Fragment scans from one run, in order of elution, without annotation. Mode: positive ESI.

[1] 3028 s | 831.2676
mz,intensity
648.5005,15
647.4971,34
625.5162,7
489.2361,6
339.2887,9
184.0723,66
146.9811,100
124.9992,4
119.0853,4
95.0851,7
91.0538,4

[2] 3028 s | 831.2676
mz,intensity
772.6001,48
771.6042,100
648.6191,8
647.5887,15

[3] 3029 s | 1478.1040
mz,intensity
1419.2004,6
941.6982,6
903.6978,6
772.6433,12
758.6349,100
734.6102,13
720.6047,87

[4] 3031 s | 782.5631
mz,intensity
723.5508,23
722.5502,59
721.6320,5
598.6321,7
184.0373,100

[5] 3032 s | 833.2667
mz,intensity
815.6534,11
814.6881,9
774.6553,27
773.5914,89
772.5439,21
649.6154,11
648.6423,9
647.6288,7
185.0903,5
184.0173,100

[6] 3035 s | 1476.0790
mz,intensity
1417.2446,6
942.7946,67
941.7679,61
772.9461,10
770.6339,5
760.4519,7
759.7121,35
758.7313,100
756.8701,7
744.6604,9
732.9897,12
720.7125,14
719.9908,4
718.6305,52
717.6750,22
560.5410,5

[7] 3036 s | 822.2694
mz,intensity
804.6212,57
803.6161,18
785.7238,9
763.5333,48
762.5603,51
759.2673,16
745.2972,26
744.5951,16
681.7239,12
680.6439,11
639.6079,10
638.6410,12
637.5895,25
605.5981,16
507.1218,25
506.2836,19
505.2105,17
431.1175,9
280.9903,9
197.9942,11
185.0356,16
183.9867,100

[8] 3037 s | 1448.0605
mz,intensity
1429.2040,7
1414.2888,7
1404.0996,9
1390.0767,16
1389.2223,29
1307.3439,7
1289.2014,15
941.8989,26
875.5482,5
812.7529,6
793.6453,9
758.6091,100
742.9890,18
720.7776,7
719.5570,5
716.6688,10
704.7708,10
690.6708,62
689.6130,9
676.5904,10
669.5776,16
650.6173,8

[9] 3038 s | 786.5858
mz,intensity
743.5452,14
645.5671,11
186.0177,7
185.0191,21
184.0513,100

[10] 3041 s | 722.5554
mz,intensity
598.5543,34
362.2113,6
186.0069,13
185.0011,30
184.0197,100

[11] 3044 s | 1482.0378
mz,intensity
1344.3138,5
1298.6227,13
1298.1927,7
1231.2930,5
1152.4039,6
1024.9717,5
745.5292,4
716.4017,8
703.7674,7
625.0046,5
538.2285,6
535.2007,6
374.1819,5
358.6957,5
320.3186,5
226.0811,5
220.0549,6
186.0762,13
185.0752,20
184.0720,100
128.1594,5
118.8794,5

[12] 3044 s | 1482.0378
mz,intensity
1424.1622,45
908.7646,20
906.7518,18
874.6471,17
767.6314,21
766.6284,16
763.6852,31
762.7268,100
761.7937,61
760.7151,88
759.6143,44
750.6788,17
737.6748,20
735.6493,24
725.7732,55
724.6925,45
723.6527,47
722.5359,48
721.6385,49
720.7474,37
683.7001,24
626.6880,23

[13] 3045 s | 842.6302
mz,intensity
784.7092,30
783.5640,8
701.6248,61
657.6725,100
656.7020,15
655.6512,13
184.0606,12

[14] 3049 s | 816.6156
mz,intensity
758.6541,84
675.6066,100
631.6559,23

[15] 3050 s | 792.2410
mz,intensity
743.3329,4
651.6106,100
650.6135,37
606.6177,6
185.0793,7
184.0347,37

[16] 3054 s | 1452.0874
mz,intensity
1393.2281,4
915.6490,7
903.6718,6
746.5967,15
734.6366,14
732.5992,100
720.6038,94

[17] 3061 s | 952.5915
mz,intensity
946.7867,14
935.7720,18
934.7985,100
904.7292,11
892.7352,25
880.8179,12
879.5582,13
854.7495,8
835.8419,8
806.7445,13
767.4618,8
759.7843,12
738.3735,8
668.3511,10
607.7183,9
592.2914,9
568.3766,12
552.3601,9
524.5099,9
504.6914,8
502.2761,11
302.0471,11

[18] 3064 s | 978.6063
mz,intensity
960.9006,100
951.0149,16
916.2008,17
898.3937,28
892.3712,24
878.5775,18
877.9058,16
857.8652,28
821.8914,17
817.3954,33
806.1456,26
791.0065,16
784.7950,58
742.6976,19
722.7074,22
721.6952,29
720.7163,19
575.6017,21
531.3799,16
371.3403,21
296.1085,29
268.1212,17

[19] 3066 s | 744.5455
mz,intensity
685.5468,28
684.5520,33
603.5901,100
602.6157,14
601.5933,10
575.5804,50
560.5825,4
184.0285,8

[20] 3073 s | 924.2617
mz,intensity
905.9309,9
889.9172,7
889.1711,100
887.9188,5
880.4594,5
865.6865,7
864.6871,14
861.8105,7
860.2461,5
805.9680,5
793.8750,6
781.7185,5
664.4788,8
519.1970,6
503.1068,6
478.2735,6
445.1729,21
429.0765,61
371.0905,9
355.1276,49
341.0416,7
281.3241,16

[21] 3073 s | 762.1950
mz,intensity
186.0765,23
185.0758,32
184.0721,100

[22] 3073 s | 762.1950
mz,intensity
719.5638,17
621.6989,14
577.6403,5
447.2620,10
446.2305,5
445.2194,5
431.1212,8
429.2642,4
373.1276,15
372.1926,7
371.1211,13
357.1898,12
356.1100,8
355.0988,10
186.0785,27
185.0661,39
184.0812,100

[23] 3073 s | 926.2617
mz,intensity
908.5985,21
891.3335,100
890.0546,6
866.8083,5
780.6910,5
505.1332,4
431.1515,16
429.1786,14
355.1364,21
342.1259,6

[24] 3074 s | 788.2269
mz,intensity
745.6086,43
744.4913,5
647.6111,37
603.6141,9
187.0193,5
186.0604,26
185.0332,36
184.0368,100

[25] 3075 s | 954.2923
mz,intensity
935.9062,11
891.3994,62
890.7933,28
792.8302,19
651.0538,10
630.6591,19
612.7336,64
507.3211,9
447.2837,10
431.0568,100
430.1816,40
429.1638,94
372.9427,34
371.1096,18
357.0822,33
356.1149,41
355.0966,77
340.9981,36
299.1140,9
281.1334,18
267.0035,15
264.2539,32

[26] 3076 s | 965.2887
mz,intensity
947.9606,100
943.1271,22
928.8038,13
923.4470,22
907.8427,13
905.6162,30
877.7849,13
868.8217,12
861.9797,22
841.7261,25
819.6288,22
817.7267,14
782.8301,31
772.9441,11
705.5543,17
663.8338,14
644.6188,22
571.5172,11
531.0248,13
487.0373,12
365.1944,13
234.1212,13

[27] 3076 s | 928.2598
mz,intensity
911.7850,9
910.7646,14
894.2466,7
893.2568,100
892.0504,8
868.6274,10
867.7289,7
863.7972,5
586.8903,11
568.3837,6
447.3092,9
446.1718,6
433.1748,12
432.2336,12
431.1684,16
429.1733,14
372.2494,4
371.3350,12
361.2686,8
358.1850,8
281.1392,9
264.3074,10

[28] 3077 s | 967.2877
mz,intensity
949.8329,7
948.8038,10
925.8873,6
911.0514,4
908.5449,7
829.3792,8
809.7466,5
784.6698,100
650.4768,7
628.6421,6
607.3964,5
603.7832,5
598.3575,7
581.5033,7
323.0792,4
309.3653,6

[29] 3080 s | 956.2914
mz,intensity
924.7588,29
893.4471,49
892.5094,30
631.8057,41
630.8246,18
613.9459,31
612.7214,27
433.1960,33
432.1999,49
431.1935,94
430.2017,100
429.1862,31
373.1722,55
359.0808,26
358.0007,21
357.1075,62
356.0770,36
355.0626,30
343.0638,34
298.1201,18
283.0014,22
267.1307,31

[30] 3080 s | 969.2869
mz,intensity
953.2802,17
951.7891,100
926.7032,29
910.1215,18
845.6890,35
817.6086,13
786.7655,19
785.9714,19
772.8726,14
760.9611,19
753.6903,29
683.5305,8
677.6807,63
676.6017,24
668.2551,21
613.6622,23
582.4155,9
429.0334,9
353.0048,13
334.2048,16
314.1212,15
300.1592,26

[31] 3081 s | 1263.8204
mz,intensity
1246.0867,9
1114.0199,5
1091.0735,6
1022.2163,5
972.8955,11
970.8087,20
959.8429,6
956.8931,100
955.8351,30
855.6930,5
795.0354,8
793.8649,7
784.7421,25
783.6499,8
656.3516,6
632.7260,14
631.7510,12
630.7806,14
614.7690,9
506.3836,5
481.4560,4
480.4390,9

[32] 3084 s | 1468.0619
mz,intensity
1303.1461,6
1298.1165,18
1281.7477,6
1024.4810,6
994.1476,8
660.5495,7
652.3370,6
541.1479,6
535.5798,5
478.1132,6
365.2884,7
358.8033,6
353.0520,6
280.3463,7
256.8672,6
246.0969,6
185.0771,11
184.0722,100
126.8718,6
124.1184,6

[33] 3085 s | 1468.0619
mz,intensity
1390.0819,10
1380.4214,9
1327.1581,9
929.7468,11
762.7051,19
761.7474,32
760.6932,10
759.4519,6
750.6576,11
748.6884,100
747.7498,79
746.6464,35
736.7922,40
735.8218,43
734.6709,53
733.7633,23
732.7040,37
722.6730,26
721.7626,81
720.6964,43
709.5436,8
708.0778,18

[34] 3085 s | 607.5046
mz,intensity
590.5601,9
589.5455,18
551.3544,58
495.3058,7
309.2682,6
279.2379,100
261.1933,5

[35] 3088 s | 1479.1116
mz,intensity
1421.1952,10
943.9143,6
942.7261,5
904.8491,14
903.9736,6
774.6552,16
773.7480,14
772.7327,6
760.7213,54
759.6788,100
758.6671,50
748.6948,10
747.6920,5
735.6492,7
734.7162,10
732.7198,5
722.6250,43
721.6748,64
720.7517,49

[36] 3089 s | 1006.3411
mz,intensity
997.2450,13
988.7274,100
987.7869,29
974.6526,16
960.7256,16
946.8827,24
945.3790,18
915.9594,12
830.7748,12
827.9843,13
822.8232,18
805.5156,14
782.8774,11
742.6232,11
705.4500,13
676.5605,14
646.4866,29
641.8865,12
628.5497,23
585.6152,19
517.4948,11
424.2037,13

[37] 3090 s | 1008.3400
mz,intensity
991.6866,45
990.6710,100
989.6345,48
981.6875,16
975.7069,20
973.0873,21
964.5253,29
954.0565,16
949.0007,51
901.9375,24
844.6083,16
840.7227,21
835.7252,21
833.9695,22
729.8521,30
604.2502,21
588.5244,24
561.4254,26
554.5581,20
540.4551,20
431.2863,16
206.0877,18

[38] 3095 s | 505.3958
mz,intensity
489.2652,7
488.4692,28
487.4697,100
486.5833,8
482.8938,8
460.4098,9
459.7804,11
447.4348,9
446.3293,16
445.3879,10
417.1528,22
407.3553,17
343.0732,10
337.4062,7
283.9654,14
283.0457,58
282.1234,24
281.1757,51
266.3105,14
265.0995,22
223.1461,9
184.0643,22

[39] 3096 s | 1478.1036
mz,intensity
1419.1627,6
941.6593,6
903.7427,6
772.7234,14
758.6518,100
746.6313,17
734.6495,12
732.6522,13
720.6066,91

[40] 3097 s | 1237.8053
mz,intensity
1220.0135,11
1179.9866,12
1159.9142,9
1133.6426,10
1096.9948,25
1054.5626,14
1036.3617,10
946.8246,11
931.0140,100
929.8318,25
923.6376,14
872.8279,17
784.9502,17
758.7240,26
655.3149,28
654.3182,34
651.8025,10
628.6104,11
591.0214,12
587.7288,21
574.4405,12
480.5183,18

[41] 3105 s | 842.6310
mz,intensity
783.6849,5
751.1611,4
701.5473,6
659.4976,39
657.5684,36
637.5114,7
558.4174,6
355.9882,5
331.8409,5
301.3768,5
207.0509,10
184.0721,100
178.0240,5
146.9808,14
95.0855,10
92.0181,4

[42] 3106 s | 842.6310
mz,intensity
824.6307,4
784.6976,100
783.5686,22
701.5859,12
657.6367,52
656.7206,5
655.6132,4

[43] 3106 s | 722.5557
mz,intensity
186.0766,10
185.0758,24
184.0721,100

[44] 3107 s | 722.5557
mz,intensity
598.6317,6
186.0033,14
184.9999,30
184.0109,100

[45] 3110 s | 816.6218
mz,intensity
798.7494,10
758.6584,64
757.6086,14
756.6351,17
675.6166,36
631.6617,75
550.4015,16
184.0096,100

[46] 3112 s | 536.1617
mz,intensity
415.0349,47
359.0270,16
344.9748,24
341.0165,10
326.9641,7
299.0604,100
281.0499,78
239.0938,6
225.0418,4
223.0624,11
221.0833,13
167.0546,12
149.0442,58
147.0650,5

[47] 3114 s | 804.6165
mz,intensity
746.6062,22
745.5127,63
681.5504,4
663.6169,100
621.6309,10
619.6230,7
184.0419,5

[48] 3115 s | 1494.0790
mz,intensity
1435.2493,10
931.9086,6
930.9874,6
762.7945,16
761.7472,24
760.6765,15
759.7404,7
758.8564,8
748.6560,60
747.6377,100
746.6495,48
736.7582,6
735.7651,8
734.6868,9
733.7166,7

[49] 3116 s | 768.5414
mz,intensity
709.5040,100
627.5986,11
585.5394,17
184.9891,5
184.0072,34

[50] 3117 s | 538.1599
mz,intensity
417.0325,84
416.0351,13
415.0342,11
361.0241,22
359.0256,8
346.9723,30
345.9748,10
344.9741,15
343.0141,13
328.9616,9
301.0571,100
300.0604,41
299.0601,89
283.0468,78
282.0500,32
281.0497,70
223.0637,15
221.0828,15
167.0545,21
151.0407,26
150.0428,10
149.0440,96

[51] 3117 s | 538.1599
mz,intensity
521.1478,100
505.1783,38
283.0467,11
282.0718,5
281.0944,9

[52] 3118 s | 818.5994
mz,intensity
759.6189,12
677.6425,30
184.0644,100

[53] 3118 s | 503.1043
mz,intensity
415.0343,27
359.0263,15
344.9742,48
341.0160,10
326.9635,13
299.0600,72
281.0495,53
264.2671,14
239.0930,9
221.0829,18
167.0544,22
149.0440,100
147.0647,6

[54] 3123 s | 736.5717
mz,intensity
186.0767,11
185.0760,25
184.0723,100
124.9992,7

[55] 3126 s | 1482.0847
mz,intensity
1423.3623,11
931.7482,5
930.8212,6
762.7678,9
761.7393,13
760.6702,5
750.6947,13
749.5861,12
748.6577,62
747.6833,100
746.6656,52
736.7478,59
735.7568,92
734.7169,48

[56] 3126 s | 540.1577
mz,intensity
419.0306,44
417.0318,11
363.0215,12
361.0237,14
348.9694,26
347.9724,14
346.9720,24
303.0548,46
302.0582,33
301.0573,100
300.0606,26
299.0600,29
285.0445,30
284.0475,26
283.0467,73
282.0499,23
281.0492,22
223.0790,10
167.0544,14
151.0407,57
150.0427,16
149.0440,71

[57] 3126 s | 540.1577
mz,intensity
523.1218,100
522.1801,4
507.1102,40
285.0232,6
283.0205,11

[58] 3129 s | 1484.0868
mz,intensity
1425.2096,24
951.8341,9
933.8242,10
918.4335,16
768.6829,40
766.6569,35
764.6989,9
763.7317,10
761.6817,11
750.6609,88
749.7054,100
748.6631,89
747.7397,68
746.7547,31
738.6591,14
737.6558,69
736.7654,96
735.6647,84
734.6454,49
718.6089,50
717.7159,9
716.6255,17

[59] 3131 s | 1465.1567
mz,intensity
917.7080,100
748.6526,8
734.6370,77
731.7123,55

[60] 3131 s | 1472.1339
mz,intensity
186.0766,12
185.0759,21
184.0722,100
124.9991,4

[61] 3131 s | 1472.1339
mz,intensity
1413.2974,7
920.8367,6
919.7300,6
751.7214,11
750.6658,15
749.6802,10
748.8784,4
738.6144,31
737.6511,77
736.6606,100
735.6681,73
734.6556,22

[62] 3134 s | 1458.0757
mz,intensity
1399.0880,20
921.7303,22
909.4314,6
905.6691,9
858.7386,6
766.9077,17
750.8890,14
743.8098,6
739.6626,10
738.7555,30
737.7985,42
736.6973,100
735.7872,69
734.6479,25
724.6808,17
723.6578,84
722.7455,65
721.6204,40
720.7623,66
716.4686,9
706.7133,6
692.7151,39

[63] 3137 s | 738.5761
mz,intensity
187.0800,11
186.0766,49
185.0759,45
184.0722,100

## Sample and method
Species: Mus musculus
Instrument: LTQ Orbitrap Velos Pro
Preparation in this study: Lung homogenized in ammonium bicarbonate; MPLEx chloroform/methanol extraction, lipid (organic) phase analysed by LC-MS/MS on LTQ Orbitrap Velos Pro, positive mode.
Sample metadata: method: lipidomics LC-MS/MS positive mode, LTQ Orbitrap Velos Pro; material: lung; time: 7 days
Data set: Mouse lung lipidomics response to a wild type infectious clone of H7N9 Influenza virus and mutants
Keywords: omics, lipidomics, H7N9
Repository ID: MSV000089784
